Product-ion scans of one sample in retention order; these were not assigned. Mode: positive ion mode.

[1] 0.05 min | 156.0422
70.958,0.033; 72.937,0.237; 74.097,0.152; 74.938,0.013;
90.948,0.135; 102.949,0.014; 111.984,0.055; 113.964,0.315;
114.966,0.017; 115.964,0.023; 130.063,0.114; 131.974,0.166;
132.959,0.106; 140.952,0.020; 142.967,0.030; 150.969,0.145;
156.042,1.000

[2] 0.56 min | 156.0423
62.036,0.010; 70.958,0.013; 72.937,0.244; 74.097,0.200;
85.009,0.010; 90.948,0.091; 96.938,0.014; 102.948,0.013;
104.930,0.011; 111.984,0.023; 112.052,0.012; 113.964,0.289;
114.966,0.018; 119.951,0.017; 127.898,0.012; 130.063,0.153;
131.974,0.153; 132.959,0.105; 140.951,0.018; 148.067,0.011;
150.969,0.092; 156.042,1.000

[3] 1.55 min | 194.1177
58.066,0.232; 107.049,0.039; 135.044,0.694; 136.047,0.025;
194.118,1.000

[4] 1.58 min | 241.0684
50.758,0.025; 51.438,0.024; 150.517,0.031; 159.065,0.308;
181.047,1.000; 193.320,0.028; 241.068,0.731

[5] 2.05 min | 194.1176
58.066,0.206; 107.049,0.027; 135.044,0.641; 136.047,0.017;
194.118,1.000

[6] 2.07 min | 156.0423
70.958,0.016; 72.937,0.433; 74.097,0.210; 90.948,0.204;
108.958,0.048; 113.964,0.626; 115.964,0.054; 130.063,0.119;
131.974,0.345; 132.958,0.068; 132.975,0.013; 150.969,0.067;
156.042,1.000

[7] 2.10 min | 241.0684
53.912,0.028; 159.065,0.294; 181.047,1.000; 241.068,0.628

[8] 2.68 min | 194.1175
58.066,0.203; 107.049,0.040; 135.044,0.652; 136.047,0.026;
194.118,1.000

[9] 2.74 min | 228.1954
55.055,0.187; 64.962,0.039; 67.055,0.113; 69.070,0.194;
81.070,0.434; 83.086,0.325; 93.070,0.109; 95.086,1.000;
97.065,0.077; 97.101,0.240; 105.070,0.065; 107.085,0.053;
109.101,0.619; 111.080,0.063; 119.085,0.082; 123.117,0.077;
133.101,0.211; 137.096,0.063; 151.148,0.066; 168.865,0.047;
175.148,0.445; 193.159,0.220; 210.186,0.199; 228.196,0.086

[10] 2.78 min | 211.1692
55.055,0.286; 67.055,0.482; 69.070,0.266; 71.049,0.097;
79.054,0.086; 81.070,0.576; 83.086,0.394; 85.065,0.076;
91.054,0.122; 93.070,0.230; 95.086,1.000; 97.065,0.167;
97.101,0.247; 105.070,0.081; 107.086,0.079; 109.101,0.516;
111.080,0.097; 119.086,0.196; 123.080,0.082; 133.101,0.269;
135.117,0.043; 137.097,0.043; 147.117,0.140; 149.132,0.096;
151.148,0.039; 175.148,0.353; 193.159,0.123; 211.170,0.160

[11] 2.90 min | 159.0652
55.935,0.087; 57.034,0.282; 72.045,0.032; 72.937,0.024;
76.933,0.303; 90.948,0.021; 94.944,0.149; 102.091,0.034;
113.964,0.028; 115.964,0.026; 117.055,0.027; 117.960,1.000;
125.961,0.022; 128.951,0.059; 131.974,0.033; 135.945,0.025;
135.970,0.329; 146.961,0.027; 159.065,0.126

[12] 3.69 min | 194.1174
58.066,0.237; 107.049,0.033; 135.044,0.705; 136.048,0.024;
194.118,1.000

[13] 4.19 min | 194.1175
58.066,0.180; 107.049,0.036; 135.044,0.629; 136.047,0.017;
194.118,1.000

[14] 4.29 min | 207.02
115.964,1.000; 116.053,0.029; 116.972,0.074; 133.975,0.392;
165.991,0.062; 184.002,0.111

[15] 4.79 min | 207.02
115.964,1.000; 116.972,0.064; 133.975,0.347; 156.991,0.037;
165.992,0.068; 184.002,0.101

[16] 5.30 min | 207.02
115.964,1.000; 116.972,0.059; 133.975,0.379; 142.975,0.025;
156.991,0.026; 165.992,0.054; 184.002,0.104

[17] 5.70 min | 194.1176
58.066,0.185; 107.049,0.032; 135.044,0.741; 136.047,0.019;
194.118,1.000

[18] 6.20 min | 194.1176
58.066,0.199; 107.049,0.031; 135.044,0.656; 136.048,0.017;
194.118,1.000

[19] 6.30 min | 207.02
115.964,1.000; 116.972,0.049; 133.975,0.374; 156.991,0.029;
165.991,0.052; 184.002,0.111

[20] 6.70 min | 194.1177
58.066,0.184; 107.049,0.040; 135.044,0.708; 136.048,0.017;
194.118,1.000

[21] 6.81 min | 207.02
115.964,1.000; 116.972,0.063; 133.975,0.380; 156.991,0.041;
165.991,0.070; 184.002,0.112

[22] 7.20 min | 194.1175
58.066,0.183; 107.049,0.027; 135.044,0.672; 136.048,0.016;
194.118,1.000

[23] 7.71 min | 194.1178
58.066,0.218; 107.049,0.037; 135.044,0.667; 194.118,1.000

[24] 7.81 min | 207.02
84.960,0.031; 101.943,0.020; 111.020,0.021; 113.964,0.025;
115.964,1.000; 116.053,0.035; 116.972,0.041; 133.975,0.391;
165.992,0.033; 184.002,0.117; 191.957,0.023; 198.927,0.023

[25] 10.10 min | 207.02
56.037,0.030; 59.923,0.027; 85.911,0.036; 115.964,1.000;
116.053,0.040; 116.972,0.122; 133.975,0.465; 165.991,0.052;
184.002,0.056

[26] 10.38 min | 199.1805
72.045,0.025; 74.097,1.000; 83.086,0.022; 100.076,0.276;
117.959,0.044; 199.180,0.315

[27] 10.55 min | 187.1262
74.097,0.083; 83.086,0.237; 88.022,1.000; 122.964,0.065;
187.126,0.364

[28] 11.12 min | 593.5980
289.025,0.056; 309.326,0.233; 310.310,1.000; 327.337,0.215;
340.394,0.056; 376.400,0.064; 534.824,0.059; 590.230,0.057

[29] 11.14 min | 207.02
58.066,0.121; 98.020,0.025; 115.964,1.000; 116.053,0.062;
116.972,0.030; 123.044,0.041; 133.974,0.316; 165.114,0.043;
184.002,0.056; 189.090,0.044

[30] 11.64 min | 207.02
58.066,0.056; 92.858,0.029; 113.964,0.030; 115.964,1.000;
116.053,0.070; 116.971,0.027; 123.044,0.040; 133.975,0.288;
165.114,0.064; 184.001,0.066; 189.091,0.041; 194.145,0.042

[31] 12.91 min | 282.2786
69.070,0.101; 224.050,0.051; 240.269,0.067; 282.279,1.000

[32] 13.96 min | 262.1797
57.070,0.051; 58.065,0.322; 107.973,0.045; 189.092,0.068;
262.180,1.000

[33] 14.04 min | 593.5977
166.916,0.052; 167.125,0.057; 179.163,0.051; 184.889,0.335;
197.947,0.062; 219.744,0.048; 252.877,0.241; 309.327,0.110;
310.310,1.000; 311.312,0.054; 320.865,0.076; 327.335,0.074;
331.932,0.050; 560.831,0.058; 588.994,0.048

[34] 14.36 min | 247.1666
76.933,0.026; 107.060,0.021; 117.959,0.130; 118.967,0.037;
120.965,0.035; 124.087,1.000; 125.090,0.021; 165.113,0.023;
213.880,0.045; 214.877,0.027; 230.889,0.025; 231.890,0.025;
232.889,0.028; 236.897,0.122; 237.894,0.099; 241.874,0.026;
242.873,0.037

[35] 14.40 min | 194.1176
58.066,0.211; 107.049,0.034; 135.044,0.704; 136.047,0.016;
194.118,1.000

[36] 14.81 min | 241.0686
113.964,0.122; 181.048,0.393; 190.873,0.127; 203.883,0.080;
206.868,0.095; 207.885,0.095; 208.884,1.000; 213.890,0.128;
218.866,0.094; 224.879,0.272; 226.895,0.101; 231.900,0.851;
235.883,0.291; 236.859,0.069; 236.879,0.608; 241.069,0.260

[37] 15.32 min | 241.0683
59.915,0.045; 72.937,0.060; 83.962,0.041; 105.991,0.046;
113.963,0.093; 181.047,0.245; 190.873,0.097; 206.869,0.078;
208.883,1.000; 213.889,0.094; 218.868,0.099; 224.878,0.099;
226.895,0.173; 231.899,0.713; 236.879,0.593; 241.069,0.120

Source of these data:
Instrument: Q Exactive
Run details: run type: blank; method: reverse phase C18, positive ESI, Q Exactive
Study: ABX 3D Mouse Plates 1-16
